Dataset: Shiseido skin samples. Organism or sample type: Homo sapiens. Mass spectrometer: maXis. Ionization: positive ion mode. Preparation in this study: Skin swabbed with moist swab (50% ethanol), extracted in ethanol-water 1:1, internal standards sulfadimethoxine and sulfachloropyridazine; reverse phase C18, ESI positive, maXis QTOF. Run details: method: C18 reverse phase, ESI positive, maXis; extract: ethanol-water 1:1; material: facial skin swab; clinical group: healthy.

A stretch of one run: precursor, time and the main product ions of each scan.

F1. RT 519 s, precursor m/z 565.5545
282.2773  1.000 / 310.3111  0.832 / 299.3022  0.371 / 281.2937  0.241 / 311.3106  0.157 / 283.2816  0.152 / 309.3213  0.143 / 328.3353  0.137 / 321.1842  0.083 / 433.3223  0.076

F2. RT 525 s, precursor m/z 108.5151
108.0535  1.000

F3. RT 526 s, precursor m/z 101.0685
101.0700  1.000 / 100.1115  0.136 / 101.3587  0.037

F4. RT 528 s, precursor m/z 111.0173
108.5206  1.000

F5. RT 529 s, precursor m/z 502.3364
89.0597  1.000 / 85.1013  0.941 / 499.2765  0.725 / 178.1129  0.696 / 500.2689  0.625 / 216.9268  0.620 / 254.1342  0.614 / 481.2748  0.614 / 177.1057  0.567 / 352.6960  0.538

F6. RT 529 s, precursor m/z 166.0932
125.0794  1.000 / 124.0831  0.830 / 149.0964  0.645 / 126.0691  0.581 / 127.0827  0.539 / 139.0974  0.475

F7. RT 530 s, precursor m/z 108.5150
101.0108  1.000

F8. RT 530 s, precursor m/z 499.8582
181.1270  1.000 / 284.8108  0.962 / 340.9010  0.895 / 285.8083  0.715 / 463.8235  0.707 / 199.1297  0.647 / 271.1562  0.647 / 133.0829  0.624 / 497.3826  0.572 / 481.2687  0.541

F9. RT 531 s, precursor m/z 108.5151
98.5117  1.000 / 103.4958  0.292

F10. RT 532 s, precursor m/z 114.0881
114.0914  1.000 / 110.5092  0.257

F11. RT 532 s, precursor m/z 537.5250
537.5322  1.000 / 282.2775  0.867 / 299.3050  0.242 / 281.2938  0.178 / 283.2806  0.143 / 300.3085  0.084 / 535.4120  0.061 / 196.1299  0.039 / 254.2496  0.032 / 284.2810  0.028

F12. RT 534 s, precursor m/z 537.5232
282.2778  1.000 / 281.2927  0.328 / 299.3053  0.322 / 283.2812  0.236 / 300.3053  0.078 / 284.2832  0.060 / 196.1289  0.038 / 250.1773  0.034 / 310.3056  0.021 / 519.5221  0.020

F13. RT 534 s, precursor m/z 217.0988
148.9380  1.000 / 108.9840  0.684 / 175.1211  0.474

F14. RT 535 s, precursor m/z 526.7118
190.9004  1.000 / 208.9067  0.673 / 182.8857  0.439 / 231.2100  0.353 / 90.9750  0.345 / 287.8602  0.334 / 144.0777  0.331 / 117.0928  0.313 / 524.6721  0.284 / 131.1159  0.273

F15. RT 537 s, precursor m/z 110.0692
110.0695  1.000 / 109.0188  0.201 / 109.0894  0.178 / 109.0706  0.047

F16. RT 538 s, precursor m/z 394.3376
322.2517  1.000 / 323.2556  0.984 / 85.1015  0.200 / 340.1209  0.181 / 377.3440  0.163 / 325.2739  0.140 / 314.2028  0.128 / 281.2144  0.126 / 389.3450  0.126 / 324.2567  0.117

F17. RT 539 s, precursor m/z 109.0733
109.0738  1.000 / 99.5112  0.397

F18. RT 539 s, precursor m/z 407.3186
158.9593  1.000 / 405.3320  0.973 / 381.8360  0.853 / 339.0054  0.800 / 391.3366  0.733 / 89.0578  0.160

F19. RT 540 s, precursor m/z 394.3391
394.3404  1.000 / 113.0641  0.203 / 322.2513  0.201 / 226.9496  0.196 / 377.3326  0.097 / 257.1548  0.042

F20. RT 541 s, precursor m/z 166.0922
166.0962  1.000 / 124.0873  0.264 / 149.0894  0.258 / 125.0812  0.233

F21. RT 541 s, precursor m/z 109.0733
109.0756  1.000 / 100.5155  0.134

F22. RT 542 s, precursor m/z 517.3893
207.0936  1.000 / 188.9065  0.914 / 515.3920  0.767 / 306.1544  0.724 / 190.8975  0.715 / 358.8713  0.707 / 396.2819  0.681 / 501.1369  0.664 / 257.1347  0.647 / 277.1319  0.509

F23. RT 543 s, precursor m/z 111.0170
100.0058  1.000 / 85.0430  0.736 / 92.9499  0.542 / 109.0138  0.528

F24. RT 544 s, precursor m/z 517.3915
484.2823  1.000 / 245.1000  0.932 / 381.1211  0.913 / 166.9532  0.856 / 351.2113  0.807 / 265.1619  0.750 / 347.1690  0.683 / 471.9404  0.673 / 262.8240  0.663 / 292.8181  0.654

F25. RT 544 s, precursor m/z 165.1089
165.1084  1.000 / 125.0850  0.493 / 149.0722  0.383 / 124.0854  0.313

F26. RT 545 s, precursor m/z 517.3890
199.1653  1.000 / 279.1926  0.983 / 308.8505  0.881 / 300.9824  0.763 / 223.1071  0.754 / 515.3849  0.737 / 158.0995  0.686 / 433.2246  0.652 / 515.4865  0.644 / 492.1701  0.627

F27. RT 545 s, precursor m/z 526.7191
190.9003  1.000 / 440.1682  0.325 / 191.8998  0.284 / 208.9103  0.282 / 89.0595  0.246 / 115.9666  0.236 / 349.1867  0.226 / 292.8234  0.218 / 132.9682  0.206 / 178.9021  0.198

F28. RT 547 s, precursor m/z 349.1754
182.0691  1.000 / 347.1188  0.871 / 347.2103  0.852 / 178.8636  0.218

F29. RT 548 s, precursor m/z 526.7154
190.9005  1.000 / 344.7612  0.268 / 191.9029  0.265 / 208.8728  0.251 / 320.8609  0.240 / 420.7885  0.227 / 208.9111  0.213 / 285.2378  0.207 / 432.2956  0.204 / 103.0745  0.177

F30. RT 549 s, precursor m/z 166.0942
166.0973  1.000 / 124.0841  0.372 / 125.0789  0.187 / 120.9649  0.147
